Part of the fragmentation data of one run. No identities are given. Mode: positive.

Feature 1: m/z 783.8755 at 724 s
strong (>30%): 783.8764
weak (<5%): 117.0922 158.9651 226.9518 409.2658 438.2919 438.7920 447.2921 467.3066 496.3337 706.1537 706.4849 706.8217 720.6110

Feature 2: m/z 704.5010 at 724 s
strong (>30%): 226.9519
medium (5-30%): 158.9645 294.9392 362.9254 365.1360 380.2457 409.2683 409.7684 438.2875 438.7908 447.2896 467.3094 467.8073 496.3315 525.3511 554.3741 563.3752 621.4207 679.4565 700.8144 701.1466 701.4760

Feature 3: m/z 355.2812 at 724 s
strong (>30%): 355.2827
medium (5-30%): 90.9767 158.9639 216.9221 226.9579

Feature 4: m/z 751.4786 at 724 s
strong (>30%): 706.1515 706.4878 706.8201 707.1533 749.8418
medium (5-30%): 216.9219 226.9503 707.4891 725.1602 725.4963 725.8340 726.1675 726.5035 748.6385 749.5101
weak (<5%): 158.9648 707.8243 726.8337 749.6479 749.9564

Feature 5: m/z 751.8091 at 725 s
strong (>30%): 706.1509 706.4866 706.8215 707.1515 749.8394
medium (5-30%): 226.9524 707.4852 725.4982 725.8307 726.1693 726.5045 749.5037 750.1760
weak (<5%): 216.9233 707.8220 725.1683 748.6386 749.6390 749.9576

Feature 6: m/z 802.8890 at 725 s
strong (>30%): 783.8748 802.8890
medium (5-30%): 226.9520 783.5425 784.2098 784.5405
weak (<5%): 90.9797 158.9632 216.9245 256.9624 265.9633 362.9296 430.9178 706.1555 706.4719 706.8226 732.6342 778.5479 784.1094 784.8757

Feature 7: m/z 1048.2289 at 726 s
strong (>30%): 1048.2329
weak (<5%): 158.9648 226.9534 337.1093 430.9126 750.7656

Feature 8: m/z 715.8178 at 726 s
strong (>30%): 447.2923 621.4178 679.4597 715.8173
medium (5-30%): 117.0926 158.9646 226.9523 313.1986 351.2217 371.2357 380.2466 389.2491 409.2705 438.2901 438.7932 467.3106 467.8095 496.3310 505.3337 525.3479 554.3676 563.3694

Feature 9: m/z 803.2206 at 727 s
strong (>30%): 803.2220
medium (5-30%): 226.9524 783.5426 783.8747 784.2111 784.5447
weak (<5%): 90.9777 158.9645 256.9558 362.9291 420.8771 496.3290 706.1467 706.4860 732.6411 734.6614 783.4259 783.7905 784.3185 784.8725 801.5601

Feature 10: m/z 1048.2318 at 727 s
strong (>30%): 1048.2319
weak (<5%): 90.9769 158.9656 226.9518 227.9538 294.9449 679.4719 706.4820 737.5042 1046.4694

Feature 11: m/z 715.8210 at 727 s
strong (>30%): 226.9504 715.8170
medium (5-30%): 90.9764 117.0913 158.9651 186.1248 380.2506 389.2527 398.8733 409.2684 420.8556 438.2918 447.2922 466.8585 467.3112 496.3328 496.8305 505.3338 525.3520 563.3748 621.4217 679.4629

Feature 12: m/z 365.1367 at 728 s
strong (>30%): 90.9770 158.9645 365.1368
medium (5-30%): 226.9503

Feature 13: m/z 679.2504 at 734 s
strong (>30%): 337.1051 365.1360
medium (5-30%): 300.9160 338.1097 350.8941 366.1379
weak (<5%): 282.9057 367.1407 380.8968 430.8757 492.8417

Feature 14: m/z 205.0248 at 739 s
strong (>30%): 84.9594 98.9862 116.9975
medium (5-30%): 102.9701 120.9800 135.0075 144.9933 153.0177 163.0030 179.0020 181.0129 197.0110
weak (<5%): 95.0496 105.0346 132.9681 133.9691 136.9872 160.9939 174.9851

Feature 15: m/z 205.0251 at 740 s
strong (>30%): 84.9598 98.9872 116.9977
medium (5-30%): 102.9705 135.0082 144.9924 153.0168 163.0018 179.0023 181.0145 197.0126
weak (<5%): 105.0373 120.9761 174.9843

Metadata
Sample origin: Homo sapiens
MS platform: impact
Study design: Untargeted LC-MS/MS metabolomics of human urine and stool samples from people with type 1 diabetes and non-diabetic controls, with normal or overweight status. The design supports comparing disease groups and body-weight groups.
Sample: method: C18 RP-UHPLC, positive mode, Bruker Maxis Impact
Title: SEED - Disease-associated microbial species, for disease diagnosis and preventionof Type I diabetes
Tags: SEED Grants, GNPS, Metabolomics, Type 1 Diabetes
MassIVE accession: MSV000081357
